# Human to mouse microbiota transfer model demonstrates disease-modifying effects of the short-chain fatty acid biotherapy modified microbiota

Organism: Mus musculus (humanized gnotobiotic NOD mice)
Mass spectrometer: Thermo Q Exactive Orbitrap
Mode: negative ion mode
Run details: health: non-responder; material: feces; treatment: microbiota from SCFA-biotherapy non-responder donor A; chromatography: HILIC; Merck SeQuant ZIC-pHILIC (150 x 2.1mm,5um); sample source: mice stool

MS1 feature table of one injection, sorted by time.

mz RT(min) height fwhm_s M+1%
456.135 17.62 3.0e5 19 -
275.088 17.62 2.8e5 15 12
241.059 17.65 5.5e5 13 11
319.162 17.69 1.2e6 15 13
225.085 17.69 7.1e5 14 11
436.193 17.69 3.3e5 19 -
333.141 17.73 2.6e5 17 -
213.007 17.75 5.7e5 20 8
295.049 17.78 5.9e5 19 12
389.167 17.79 3.4e5 21 -
241.012 17.83 5.5e5 14 8
377.167 17.86 4.2e5 18 18
454.205 17.87 2.1e6 21 22
379.092 17.92 8.1e5 18 14
152.986 18.00 5.9e5 15 -
178.965 18.00 5.4e5 14 -
349.161 18.03 2.7e5 44 18
379.172 18.04 2.6e5 15 20
380.076 18.08 5.0e5 17 15
189.088 18.12 2.7e5 14 -
479.199 18.14 1.6e6 28 22
225.007 18.14 8.6e5 15 8
96.960 18.17 8.8e5 17 -
514.324 18.20 1.4e6 162 -
243.018 18.22 7.3e5 18 8
381.108 18.25 9.9e5 17 14
244.166 18.30 9.6e5 30 -
515.327 18.30 3.8e5 128 -
90.971 18.31 1.9e6 31 -
168.981 18.34 6.1e5 14 4
241.002 18.39 4.5e5 20 -
253.002 18.42 5.2e5 16 9
96.960 18.44 2.3e6 14 -
90.971 18.47 1.9e6 25 -
172.958 18.52 3.3e5 56 -
173.009 18.66 5.7e5 16 10
220.976 18.67 3.2e5 23 -
279.018 18.70 1.1e6 15 10
158.934 18.70 4.3e5 37 -
182.997 18.72 5.9e5 12 -
222.992 18.72 2.8e5 20 -
191.019 18.73 2.5e6 29 7
301.023 18.73 3.8e5 13 -
88.988 18.77 4.1e5 8 -
118.942 18.78 2.0e6 25 -
194.927 18.78 1.1e6 11 -
285.028 18.78 9.3e5 14 8
152.917 18.78 7.2e5 24 -
216.909 18.78 6.8e5 16 -
98.956 18.78 5.6e5 21 -
234.991 18.78 3.1e5 13 -
208.976 18.78 2.6e5 13 -
175.024 18.80 4.9e5 14 7
136.940 18.81 3.9e5 26 13
355.033 18.81 2.8e5 13 -
264.018 18.83 3.9e5 16 -
90.971 18.95 1.9e6 15 -
160.952 19.06 3.7e5 11 -
349.161 19.09 1.0e6 20 16
96.970 19.09 5.4e5 44 -
90.971 19.11 1.9e6 9 -
381.108 19.16 6.8e5 18 -
210.991 19.25 9.4e5 14 7
96.960 19.27 2.3e6 32 -
261.007 19.33 5.4e5 23 -
487.305 19.44 9.8e5 161 -
515.327 19.44 3.9e5 145 -
489.302 19.44 3.5e5 165 -
740.493 19.47 3.3e5 155 -
317.146 19.49 5.6e5 20 14
254.013 19.49 5.2e5 19 14
514.324 19.50 1.4e6 157 -
168.981 19.61 7.9e5 12 5
96.970 19.66 5.2e5 14 -
302.051 19.69 6.5e5 12 14
488.308 19.79 2.8e5 155 -
320.978 19.87 3.7e5 11 7
96.970 19.96 5.4e5 31 -
234.992 19.99 2.6e5 12 -
313.155 20.02 3.8e5 33 23
208.976 20.07 2.7e5 11 -
288.036 20.10 4.3e5 10 11
469.203 20.21 3.5e5 26 19
231.992 20.35 3.4e5 15 -
307.151 20.43 7.0e5 34 -
424.230 20.45 2.5e5 14 25
96.960 20.53 1.3e6 27 -
397.103 20.54 6.2e5 14 -
96.970 20.61 5.3e5 24 -
479.199 20.78 2.6e5 19 22
399.236 20.78 2.5e5 11 20
245.012 20.83 3.7e5 11 9
201.135 20.84 3.2e5 15 9
355.209 20.84 3.0e5 11 16
344.182 20.86 3.6e5 13 -
203.140 20.95 3.6e5 12 -
469.203 20.95 3.3e5 15 22
351.203 20.95 2.9e5 11 21
713.473 20.95 2.7e5 155 -
381.213 20.99 3.5e5 11 20
326.172 21.06 4.6e5 22 16
427.230 21.06 3.2e5 31 22
327.203 21.08 1.1e6 11 18
398.192 21.08 3.5e5 14 20
416.203 21.13 4.7e5 12 25
207.114 21.13 3.4e5 14 12
225.124 21.17 3.7e5 14 13
303.145 21.17 2.7e5 19 16
255.135 21.17 2.5e5 14 -
96.960 21.21 1.2e6 25 -
432.198 21.33 1.4e6 11 23
342.166 21.33 7.8e5 13 16
435.209 21.33 5.2e5 20 21
345.178 21.33 3.3e5 24 -
237.124 21.39 4.6e5 27 -
131.082 21.44 4.9e5 13 6
244.166 21.46 3.4e5 13 13
227.115 21.49 4.2e5 17 11
287.136 21.49 4.1e5 17 -
339.129 21.55 4.1e5 16 -
319.151 21.58 2.6e5 16 16
116.928 21.72 1.1e6 41 -
194.906 21.72 4.0e5 38 -
134.894 21.72 3.2e5 44 -
96.970 21.85 5.1e5 68 -
96.970 22.06 5.8e5 11 -
96.970 22.17 6.6e5 10 -
487.305 22.20 8.2e5 21 30
96.960 22.20 7.3e5 35 -
451.328 22.20 5.4e5 18 28
713.472 22.20 2.5e5 16 38
203.088 22.22 5.7e5 15 17
219.066 22.23 6.7e5 15 9
185.090 22.23 4.3e5 13 6
96.960 22.26 6.8e5 5 -
96.970 22.28 6.2e5 87 -
270.959 22.76 6.4e5 13 9
514.324 23.40 2.9e5 30 30
347.215 23.45 2.6e5 14 19
195.086 23.46 9.3e5 23 -
131.082 23.48 2.0e6 21 5
229.061 23.48 7.1e5 21 8
213.084 23.48 4.4e5 21 -
183.112 23.50 4.5e5 21 -
172.958 23.53 5.5e5 40 -
121.041 24.02 3.1e5 63 8
164.939 26.24 3.1e5 217 -
148.962 26.39 6.1e5 366 -
190.918 26.44 3.1e5 284 -
256.890 26.73 2.9e5 208 -
134.961 26.87 4.8e5 432 -
222.915 26.95 4.9e5 210 -
156.943 26.97 1.4e6 485 -
146.966 27.06 1.0e6 8 -
167.931 27.06 6.9e5 7 -
111.020 27.09 3.9e5 18 -
114.019 27.09 2.9e5 15 -
293.175 27.11 2.5e6 12 20
98.025 27.11 5.3e5 16 -
137.035 27.11 3.0e5 19 -
96.970 27.13 1.9e6 10 -
236.105 27.13 7.3e5 9 15
98.967 27.13 7.0e5 10 -
113.035 27.13 4.2e5 17 -
235.953 27.14 2.0e6 9 -
208.934 27.14 1.4e6 7 -
313.930 27.14 6.3e5 7 17
210.931 27.14 5.6e5 7 -
154.947 27.14 5.1e5 10 -
232.924 27.14 3.9e5 7 -
286.912 27.14 3.8e5 6 -
166.983 27.14 3.6e5 11 -
171.139 27.14 3.0e5 13 12
172.958 27.16 1.7e6 9 -
258.916 27.16 1.2e6 6 -
334.896 27.16 1.1e6 6 20
254.882 27.16 6.0e5 7 -
257.919 27.16 2.9e5 6 -
115.040 27.16 2.5e5 30 -
95.980 27.17 1.5e6 12 -
252.884 27.17 6.3e5 7 -
121.029 27.17 3.9e5 30 -
276.931 27.17 3.2e5 11 -
134.973 27.17 3.1e5 9 -
122.036 27.19 6.8e5 12 -
107.025 27.19 4.7e5 11 -
134.036 27.19 4.3e5 11 -
108.020 27.19 4.1e5 15 -
125.035 27.19 4.0e5 20 -
99.020 27.19 3.8e5 14 -
198.954 27.19 2.5e5 18 -
109.040 27.20 1.3e6 10 -
136.051 27.20 7.0e5 11 -
97.040 27.20 4.3e5 17 -
148.051 27.20 4.2e5 8 -
95.025 27.20 3.6e5 13 -
124.051 27.20 3.5e5 8 -
127.051 27.20 3.0e5 11 -
140.046 27.20 2.9e5 12 -
163.062 27.20 2.6e5 15 -
